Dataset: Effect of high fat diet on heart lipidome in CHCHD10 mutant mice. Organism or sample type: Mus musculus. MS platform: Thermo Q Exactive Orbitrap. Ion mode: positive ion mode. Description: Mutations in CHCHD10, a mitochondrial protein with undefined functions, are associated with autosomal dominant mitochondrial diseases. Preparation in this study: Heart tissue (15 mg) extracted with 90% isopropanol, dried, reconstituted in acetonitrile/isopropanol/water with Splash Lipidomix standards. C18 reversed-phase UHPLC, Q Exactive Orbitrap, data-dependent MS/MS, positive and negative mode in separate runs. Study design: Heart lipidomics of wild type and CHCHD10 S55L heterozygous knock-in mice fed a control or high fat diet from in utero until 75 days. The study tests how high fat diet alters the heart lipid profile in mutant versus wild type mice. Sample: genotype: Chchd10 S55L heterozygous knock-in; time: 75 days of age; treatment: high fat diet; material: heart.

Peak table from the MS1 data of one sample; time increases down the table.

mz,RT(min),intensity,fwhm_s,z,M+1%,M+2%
712.6800,23.48,2.8e5,7,-,-,-
924.7117,23.48,2.6e5,10,-,-,-
665.4599,23.48,2.6e5,22,-,-,-
925.8034,23.48,2.5e5,11,-,-,-
856.7387,23.50,3.9e6,11,1,55,-
830.7221,23.50,3.7e6,11,1,60,-
1060.8650,23.50,9.3e5,12,-,-,-
873.6931,23.50,8.1e5,14,1,69,-
984.8348,23.50,6.0e5,11,1,80,-
848.8067,23.50,3.6e5,6,-,-,-
989.8350,23.50,3.5e5,6,-,-,-
515.4245,23.50,3.3e5,24,-,-,-
822.7893,23.50,3.0e5,8,-,-,-
1011.8534,23.52,8.2e5,8,-,-,-
769.5569,23.52,3.7e5,25,-,-,-
1052.9164,23.52,3.2e5,6,-,-,-
968.8185,23.52,2.9e5,8,-,-,-
591.5343,23.52,2.7e5,11,-,-,-
752.7485,23.54,7.7e5,7,1,37,-
1037.8674,23.54,7.2e5,14,-,-,-
807.6274,23.54,6.0e5,6,-,-,-
771.6464,23.54,5.2e5,5,-,-,-
373.2369,23.54,5.0e5,7,-,-,-
667.6165,23.54,4.8e5,8,-,-,-
327.3043,23.54,4.1e5,6,-,-,-
668.6194,23.54,3.5e5,6,-,-,-
1026.9004,23.54,3.4e5,6,-,-,-
477.4453,23.54,3.0e5,10,-,-,-
545.5085,23.54,2.9e5,7,-,-,-
892.7948,23.56,4.7e6,11,1,63,22
907.7254,23.56,4.1e6,8,1,71,25
951.7979,23.56,4.1e6,7,1,31,-
937.7883,23.56,2.3e6,14,-,-,-
671.5024,23.56,2.2e6,7,1,40,-
936.7789,23.56,2.2e6,8,-,-,-
866.7788,23.56,1.9e6,8,1,62,-
603.4401,23.56,1.9e6,10,1,52,-
467.3154,23.56,1.8e6,7,1,34,-
901.6462,23.56,1.4e6,6,1,55,-
509.3630,23.56,1.1e6,6,1,40,-
659.5031,23.56,1.1e6,8,1,57,-
441.2996,23.56,9.9e5,8,-,-,-
739.5657,23.56,9.3e5,6,1,69,-
862.7475,23.56,7.2e5,7,-,-,-
1061.8691,23.56,6.4e5,8,-,-,-
331.1900,23.56,5.6e5,6,-,-,-
685.5190,23.56,5.5e5,7,-,-,-
395.3669,23.56,4.7e5,7,-,-,-
409.3825,23.56,4.5e5,5,-,-,-
387.2525,23.56,4.0e5,8,-,-,-
918.8098,23.58,5.5e6,11,1,57,-
740.6755,23.58,4.4e6,8,1,49,14
997.8034,23.58,4.3e6,18,-,-,-
964.8100,23.58,4.2e6,7,1,74,35
713.5497,23.58,2.4e6,7,1,50,-
781.6116,23.58,2.3e6,7,1,62,-
823.6780,23.58,1.7e6,11,1,62,-
876.8010,23.58,1.6e6,16,1,64,-
535.3779,23.58,1.5e6,10,1,48,-
1010.8493,23.58,1.5e6,11,-,-,-
577.4248,23.58,1.3e6,7,1,50,-
591.4407,23.58,1.3e6,8,1,35,-
645.4870,23.58,1.3e6,10,1,66,-
944.8222,23.58,1.3e6,8,1,68,-
399.2523,23.58,1.1e6,8,-,-,-
906.7550,23.58,1.1e6,8,-,-,-
932.7696,23.58,1.1e6,7,1,55,-
455.3154,23.58,1.0e6,7,-,-,-
523.3781,23.58,9.0e5,10,-,-,-
727.5653,23.58,8.6e5,11,-,-,-
831.6643,23.58,7.6e5,8,-,-,-
850.7829,23.58,7.5e5,7,1,54,-
519.4404,23.58,6.3e5,5,-,-,-
575.4093,23.58,5.4e5,6,-,-,-
643.4716,23.58,5.2e5,7,-,-,-
507.3466,23.58,4.9e5,5,-,-,-
708.7218,23.58,4.1e5,8,-,-,-
795.7160,23.60,2.0e6,8,-,-,-
797.6656,23.60,1.2e6,6,-,-,-
830.7941,23.60,9.8e5,10,-,-,-
804.7787,23.60,8.3e5,6,1,65,-
521.4563,23.60,4.9e5,10,-,-,-
1022.8136,23.62,1.9e6,13,1,79,-
862.7851,23.62,1.5e6,8,1,57,-
975.7387,23.62,6.8e5,11,-,-,-
632.5282,23.62,6.8e5,35,-,-,-
369.3512,23.62,5.7e5,14,-,-,-
902.8151,23.64,2.4e6,11,1,68,29
865.5535,23.64,1.9e6,10,1,46,-
550.5919,23.64,1.8e6,7,1,21,-
1036.8638,23.64,1.5e6,10,-,-,-
827.7107,23.64,8.5e5,8,-,-,-
976.7438,23.64,6.8e5,7,-,-,-
849.6936,23.66,4.3e6,10,1,41,-
888.7994,23.66,2.0e6,13,-,-,-
573.4875,23.66,1.2e6,12,-,-,-
914.7761,23.66,8.5e5,5,-,-,-
547.4717,23.66,8.4e5,10,-,-,-
606.5529,23.66,8.4e5,5,-,-,-
938.8168,23.68,5.7e6,10,1,69,-
952.8322,23.68,4.4e6,10,1,67,-
914.8151,23.68,3.3e6,11,1,57,-
929.8359,23.68,3.0e6,11,1,41,-
897.6803,23.68,3.0e6,8,-,-,-
897.6978,23.68,2.0e6,10,-,-,-
897.8461,23.68,1.9e6,8,-,-,-
853.7267,23.68,1.9e6,8,1,52,-
848.7534,23.68,9.7e5,10,-,-,-
824.7686,23.68,2.7e5,17,-,-,-
940.8309,23.70,6.0e6,11,1,67,-
955.8499,23.70,5.6e6,10,-,-,-
917.6985,23.70,4.1e6,11,1,57,32
926.8151,23.70,2.3e6,10,-,-,-
991.8522,23.70,2.0e6,10,-,-,-
1030.8783,23.70,2.0e6,10,1,63,-
754.6915,23.70,2.0e6,17,1,57,-
1016.8614,23.70,1.8e6,11,1,60,-
891.6835,23.70,1.3e6,12,1,72,-
871.6694,23.70,1.1e6,8,-,-,-
1066.8270,23.70,1.1e6,10,-,-,-
780.7067,23.72,5.0e6,12,1,52,-
951.7395,23.72,4.1e6,8,1,65,-
962.8143,23.72,1.2e6,10,1,79,-
597.4870,23.72,1.1e6,8,-,-,-
977.7556,23.72,9.2e5,6,-,-,-
850.7844,23.72,7.0e5,6,-,-,-
925.7241,23.74,5.0e6,8,1,65,-
1004.8632,23.74,3.0e6,10,1,68,-
967.7136,23.74,9.2e5,10,1,55,-
662.9476,23.74,9.1e5,10,-,-,-
1034.8486,23.74,7.9e5,14,-,-,-
989.8327,23.74,6.6e5,8,-,-,-
990.8473,23.76,2.5e6,11,-,-,-
426.4664,23.76,2.0e6,6,-,-,-
941.6987,23.76,1.1e6,8,1,71,-
1174.8041,23.76,8.9e5,6,-,-,-
792.5528,23.76,5.3e5,17,-,-,-
953.7547,23.80,4.2e6,22,1,54,22
943.7131,23.80,2.8e6,6,-,-,-
964.8294,23.80,2.3e6,11,1,73,-
960.7972,23.80,1.0e6,5,1,70,-
932.7747,23.80,4.6e5,7,-,-,-
706.6486,23.82,7.7e5,8,-,-,-
1007.8810,23.84,5.3e6,8,-,-,-
908.7686,23.84,4.3e6,10,-,-,-
934.7851,23.84,3.1e6,10,1,69,-
1024.8300,23.84,2.3e6,10,1,96,33
978.8472,23.84,1.8e6,10,1,74,-
906.7572,23.84,1.1e6,12,-,-,-
521.4567,23.84,1.1e6,5,-,-,-
1034.9004,23.84,6.6e5,6,-,-,-
878.8150,23.86,2.7e6,6,1,50,-
783.7251,23.86,1.1e6,6,-,-,-
851.7089,23.88,6.1e6,8,1,60,-
890.8167,23.88,5.2e6,8,1,53,-
549.4877,23.88,2.5e6,8,-,-,-
919.7152,23.90,5.0e6,11,-,-,-
1018.8785,23.90,2.6e6,12,-,-,-
939.8077,23.92,4.6e6,10,-,-,-
573.4874,23.92,3.7e6,11,1,40,-
857.7505,23.92,3.2e6,11,-,-,-
893.6986,23.92,2.6e6,13,-,-,-
1032.8929,23.94,3.5e6,19,1,75,-
959.8715,23.94,3.4e6,10,-,-,-
547.4716,23.94,3.0e6,10,-,-,-
993.8641,23.96,4.3e6,12,-,-,-
920.7181,23.96,3.1e6,11,-,-,-
1006.8783,24.00,5.9e6,20,-,-,-
910.7846,24.00,4.9e6,13,1,84,-
877.7817,24.00,1.6e6,8,-,-,-
768.6622,24.00,9.6e5,7,-,-,-
914.8133,24.02,6.1e6,20,-,-,-
992.8623,24.02,5.2e6,19,-,-,-
980.8604,24.04,4.7e6,11,-,-,-
954.7577,24.04,2.3e6,10,-,-,-
902.7274,24.04,1.8e6,6,-,-,-
1019.8815,24.04,1.6e6,19,-,-,-
894.7031,24.04,1.1e6,8,-,-,-
782.7223,24.06,4.4e6,10,1,61,-
1026.8460,24.06,2.0e6,10,-,-,-
880.7174,24.06,1.5e6,5,-,-,-
1034.9077,24.08,4.9e6,8,-,-,-
979.8420,24.08,3.1e6,10,-,-,-
967.8496,24.08,2.4e6,10,-,-,-
908.7762,24.08,1.7e6,7,-,-,-
663.4525,24.08,1.3e6,13,-,-,-
627.5331,24.08,1.3e6,8,-,-,-
936.7996,24.10,4.8e6,14,1,62,-
1020.8940,24.10,4.1e6,8,1,65,-
945.7281,24.10,2.7e6,5,1,46,-
1027.8483,24.10,2.6e6,4,-,-,-
962.8144,24.10,2.5e6,7,1,54,-
891.7402,24.10,1.4e6,6,-,-,-
981.7849,24.10,1.3e6,5,-,-,-
372.3184,24.10,1.0e6,7,-,-,-
925.8989,24.12,2.4e6,5,-,-,-
1036.9172,24.12,2.0e6,6,-,-,-
523.4722,24.14,1.9e6,8,-,-,-
570.5467,24.16,5.9e6,7,-,-,-
892.8301,24.16,3.7e6,8,-,-,-
896.7183,24.22,1.7e6,17,-,-,-
875.6738,24.24,4.6e6,10,-,-,-
921.7279,24.26,4.2e6,18,-,-,-
906.8466,24.28,3.6e6,16,-,-,-
938.8143,24.30,5.0e6,22,-,-,-
599.5029,24.32,4.0e6,11,-,-,-
1008.8946,24.32,4.0e6,8,1,49,-
895.7152,24.32,3.3e6,7,-,-,-
922.7341,24.32,2.1e6,17,-,-,-
907.8484,24.34,2.0e6,17,-,-,-
1022.9089,24.36,3.7e6,8,-,-,-
929.7568,24.36,3.1e6,6,-,-,-
1034.9112,24.36,2.4e6,5,-,-,-
983.8807,24.36,2.4e6,11,-,-,-
589.5184,24.36,2.3e6,5,-,-,-
1028.8623,24.36,1.7e6,5,1,81,-
821.7412,24.36,1.4e6,5,-,-,-
627.5342,24.36,1.3e6,8,-,-,-
957.7857,24.38,5.2e6,7,1,78,-
1036.9248,24.38,4.1e6,8,1,87,-
856.7737,24.38,4.0e6,6,-,-,-
994.8777,24.38,1.8e6,6,-,-,-
955.7688,24.38,1.5e6,5,-,-,-
940.8314,24.40,6.1e6,11,-,-,-
906.7897,24.40,5.4e6,7,1,55,-
968.8614,24.40,2.4e6,10,-,-,-
966.8426,24.40,2.1e6,8,-,-,-
964.8318,24.40,2.0e6,8,1,78,-
995.8792,24.40,1.9e6,5,-,-,-
663.4527,24.40,1.1e6,5,-,-,-
880.7761,24.42,1.6e6,7,-,-,-
923.7454,24.46,4.3e6,20,-,-,-
934.8218,24.48,5.8e6,17,1,68,-
883.7612,24.48,3.3e6,7,-,-,-
876.6859,24.50,5.7e6,12,-,-,-
629.5489,24.50,2.5e6,14,-,-,-
860.7740,24.52,4.8e6,8,1,29,-
998.9071,24.54,4.9e6,24,1,74,-
576.5061,24.54,1.6e6,17,-,-,-
885.7920,24.56,6.1e6,8,-,-,-
1012.9239,24.56,5.7e6,18,1,83,-
882.7928,24.56,4.3e6,16,-,-,-
859.7762,24.58,5.4e6,11,-,-,-
714.6164,24.58,5.4e6,11,1,63,-
883.7958,24.58,5.1e6,8,-,-,-
602.5217,24.58,4.6e6,5,-,-,-
963.9039,24.60,4.4e6,7,-,-,-
897.7295,24.60,3.7e6,8,-,-,-
924.7487,24.60,3.0e6,19,-,-,-
855.7385,24.62,5.0e6,18,1,78,-
575.5030,24.64,4.5e6,17,-,-,-
894.8428,24.64,2.4e6,12,-,-,-
1039.9431,24.64,1.9e6,11,-,-,-
933.7882,24.66,4.0e6,20,1,72,-
908.8634,24.66,2.4e6,8,-,-,-
531.4080,24.68,2.5e6,147,-,-,-
599.5030,24.70,2.4e6,10,-,-,-
847.7585,24.70,2.3e6,10,-,-,-
1024.9250,24.70,1.5e6,5,-,-,-
832.7744,24.72,4.7e6,8,1,59,-
1038.9395,24.72,1.8e6,8,-,-,-
976.8332,24.72,1.0e6,10,-,-,-
837.7700,24.72,7.9e5,11,-,-,-
1006.8783,24.74,4.9e6,14,1,70,39
922.7845,24.74,3.7e6,14,1,60,-
959.8020,24.74,3.2e6,10,1,56,-
895.7704,24.74,2.9e6,6,-,-,-
830.8000,24.74,2.3e6,11,-,-,-
870.7553,24.74,1.7e6,10,1,64,-
869.7548,24.74,1.5e6,4,-,-,-
906.7594,24.74,1.4e6,6,-,-,-
949.8029,24.74,1.3e6,8,-,-,-
820.7379,24.74,9.7e5,10,-,-,-
962.8513,24.76,2.8e6,10,1,61,-
823.7571,24.76,2.0e6,13,-,-,-
921.7858,24.76,1.8e6,6,-,-,-
589.5547,24.76,1.7e6,10,1,54,-
985.8193,24.76,1.2e6,8,-,-,-
808.7741,24.78,2.7e6,8,1,64,-
968.8591,24.78,2.5e6,10,-,-,-
764.5741,24.78,1.3e6,161,-,-,-
1032.8918,24.78,1.2e6,10,-,-,-
563.5393,24.80,3.7e6,8,1,39,-
587.5397,24.80,2.4e6,8,-,-,-
537.5239,24.80,2.0e6,11,-,-,-
561.5236,24.80,1.9e6,16,-,-,-
843.7789,24.80,1.9e6,8,1,56,-
951.7744,24.80,1.6e6,10,-,-,-
925.7603,24.82,5.5e6,18,1,59,29
632.5690,24.82,2.8e6,11,-,-,-
535.5084,24.82,8.4e5,7,-,-,-
388.3421,24.82,4.6e5,12,-,-,-
905.9547,24.84,2.4e6,7,-,-,-
673.5905,24.84,1.5e6,6,-,-,-
1040.9569,24.84,1.5e6,19,-,-,-
930.9430,24.86,2.5e6,11,1,69,-
1042.9095,24.86,1.6e6,14,-,-,-
905.7596,24.88,5.9e6,17,-,-,-
631.5648,24.88,4.7e6,11,-,-,-
935.8805,24.90,5.8e6,12,1,75,-
879.7455,24.90,3.3e6,18,-,-,-
922.8768,24.92,3.2e6,12,1,56,-
862.7820,24.94,1.5e6,11,-,-,-
1016.8969,24.94,1.3e6,10,-,-,-
951.9051,24.94,1.2e6,5,-,-,-
599.5028,24.96,1.4e6,40,-,-,-
820.7382,24.96,1.0e6,18,-,-,-
848.8042,24.96,7.6e5,13,1,69,-
911.7905,24.98,5.2e6,14,-,-,-
899.7441,24.98,2.6e6,14,1,51,-
895.8081,24.98,1.6e6,12,1,46,-
1008.8913,25.00,5.5e6,13,1,52,-
786.5997,25.00,1.6e6,22,1,52,-
1156.0274,25.00,7.4e5,10,-,-,-
826.7749,25.00,7.4e5,11,-,-,-
857.7563,25.02,1.7e6,13,1,62,-
917.7925,25.02,1.4e6,12,1,80,-
716.6318,25.02,7.3e5,8,-,-,-
979.8481,25.02,6.1e5,6,-,-,-
810.7525,25.02,5.6e5,10,-,-,-
619.5647,25.02,5.3e5,7,-,-,-
639.5719,25.02,3.0e5,10,-,-,-
970.8782,25.04,4.9e6,12,1,56,-
371.3155,25.04,3.8e6,187,1,30,-
371.3578,25.04,1.7e6,6,-,-,-
671.5724,25.04,1.7e6,6,-,-,-
961.8207,25.04,1.6e6,10,1,62,-
663.4539,25.04,1.4e6,142,-,-,-
1034.9081,25.04,1.3e6,16,1,81,-
922.8271,25.04,7.5e5,6,-,-,-
649.5921,25.04,5.1e5,5,-,-,-
881.7575,25.06,4.9e6,14,1,53,-
907.7732,25.06,4.8e6,37,1,68,-
897.7791,25.06,1.8e6,12,-,-,-
943.8067,25.06,1.2e6,19,1,90,-
692.6321,25.06,1.2e6,6,1,50,-
891.7766,25.06,9.5e5,8,-,-,-
865.7616,25.06,9.3e5,10,-,-,-
949.8103,25.06,9.0e5,8,-,-,-
565.5550,25.06,8.3e5,4,-,-,-
897.7287,25.06,7.6e5,36,1,87,-
627.5333,25.06,5.6e5,10,-,-,-
1014.8870,25.06,5.4e5,7,1,74,-
662.7159,25.06,4.3e5,7,-,-,-
866.8151,25.08,4.5e6,10,1,59,21
808.7739,25.08,2.5e6,7,1,56,-
923.7441,25.08,8.8e5,13,-,-,-
839.7466,25.08,7.6e5,11,1,60,-
987.8326,25.08,6.1e5,10,-,-,-
870.7529,25.08,6.0e5,13,1,66,-
853.7234,25.08,5.5e5,11,-,-,-
804.7799,25.08,5.4e5,5,-,-,-
1155.0233,25.08,5.2e5,10,-,-,-
810.5995,25.10,6.9e5,25,-,-,-
600.5061,25.10,5.7e5,8,-,-,-
921.7292,25.10,4.6e5,6,-,-,-
831.8015,25.10,4.3e5,6,-,-,-
760.5831,25.10,3.9e5,7,-,-,-
591.5349,25.10,3.4e5,8,-,-,-
871.7152,25.10,3.3e5,7,-,-,-
845.7948,25.12,3.6e6,8,1,65,21
718.6488,25.12,8.1e5,6,-,-,-
532.4113,25.12,7.2e5,147,-,-,-
768.5533,25.12,6.5e5,11,-,-,-
1026.9385,25.12,4.0e5,6,-,-,-
834.7536,25.12,3.3e5,29,-,-,-
634.5386,25.12,2.6e5,13,-,-,-
867.7766,25.14,5.4e6,8,1,64,23
893.7926,25.14,2.0e6,10,1,57,-
990.8838,25.14,1.9e6,12,1,72,-
946.9161,25.14,1.9e6,7,1,66,-
1028.9563,25.14,1.1e6,10,1,63,-
972.9319,25.14,6.4e5,7,-,-,-
996.8915,25.14,6.3e5,18,1,100,-
792.5526,25.14,4.5e5,30,-,-,-
926.8558,25.14,3.1e5,16,-,-,-
841.7607,25.16,3.8e6,7,1,61,19
819.7782,25.16,3.6e6,7,1,46,15
963.8330,25.16,3.4e6,10,-,-,-
591.5691,25.16,2.3e6,8,1,33,-
920.8997,25.16,1.7e6,7,1,51,-
871.8111,25.16,1.0e6,10,1,87,-
989.8485,25.16,8.7e5,10,-,-,-
552.5064,25.16,8.4e5,22,-,-,-
979.8064,25.16,5.2e5,11,-,-,-
856.8106,25.16,4.1e5,8,-,-,-
660.5998,25.16,4.1e5,6,-,-,-
992.7488,25.16,3.9e5,10,-,-,-
537.5235,25.18,5.9e6,8,1,42,9
810.7900,25.18,5.3e6,8,1,52,16
1016.9553,25.18,4.3e6,10,1,76,34
1002.9412,25.18,3.3e6,8,1,71,24
953.7910,25.18,1.9e6,10,1,59,24
1042.9705,25.18,1.4e6,10,1,81,44
933.7858,25.18,9.8e5,12,-,-,-
793.7631,25.18,8.8e5,6,1,54,-
391.2842,25.18,8.2e5,147,-,-,-
788.6136,25.18,6.5e5,6,-,-,-
659.5966,25.18,5.7e5,7,-,-,-
815.7447,25.18,5.5e5,8,-,-,-
